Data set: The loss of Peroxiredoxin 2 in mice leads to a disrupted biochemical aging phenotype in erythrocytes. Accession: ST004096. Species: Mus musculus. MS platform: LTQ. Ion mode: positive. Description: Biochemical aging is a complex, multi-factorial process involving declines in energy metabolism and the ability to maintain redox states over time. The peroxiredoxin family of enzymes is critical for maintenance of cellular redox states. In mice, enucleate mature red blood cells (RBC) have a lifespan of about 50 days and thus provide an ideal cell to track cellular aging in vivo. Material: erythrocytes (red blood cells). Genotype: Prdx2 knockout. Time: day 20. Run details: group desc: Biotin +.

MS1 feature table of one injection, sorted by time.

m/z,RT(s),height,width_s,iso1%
394.4,6,3.0e4,5,-
278.4,9,1.1e4,4,-
394.4,13,2.7e4,4,-
411.0,13,8.6e3,10,-
278.3,22,8.9e3,11,-
410.7,23,7.4e3,5,-
120.3,26,7.4e3,2,-
115.1,31,5.6e4,2,-
103.1,31,5.3e4,2,-
130.2,31,4.9e4,2,-
104.2,31,4.8e4,2,-
144.2,31,4.5e4,2,-
127.2,31,4.3e4,2,-
143.1,31,3.9e4,2,-
116.1,31,2.9e4,2,-
128.2,31,2.8e4,2,-
117.1,31,2.6e4,2,-
132.2,31,2.5e4,5,-
113.1,31,2.3e4,2,-
118.2,31,2.2e4,5,-
158.2,31,1.9e4,4,-
101.2,31,1.8e4,6,-
278.3,31,1.8e4,3,-
112.2,31,1.7e4,2,-
110.2,31,1.7e4,2,-
126.1,31,1.7e4,2,-
160.1,31,1.6e4,5,-
142.2,31,1.5e4,2,-
111.2,31,1.5e4,2,-
140.2,31,1.5e4,4,-
206.1,31,1.4e4,5,-
411.4,31,1.3e4,10,-
295.9,31,8.5e3,5,-
258.0,31,7.1e3,3,-
285.0,31,7.9e3,5,-
119.0,32,5.8e4,4,-
149.0,32,4.9e4,5,-
165.0,32,4.5e4,4,-
139.0,32,4.0e4,5,-
150.2,32,3.5e4,5,-
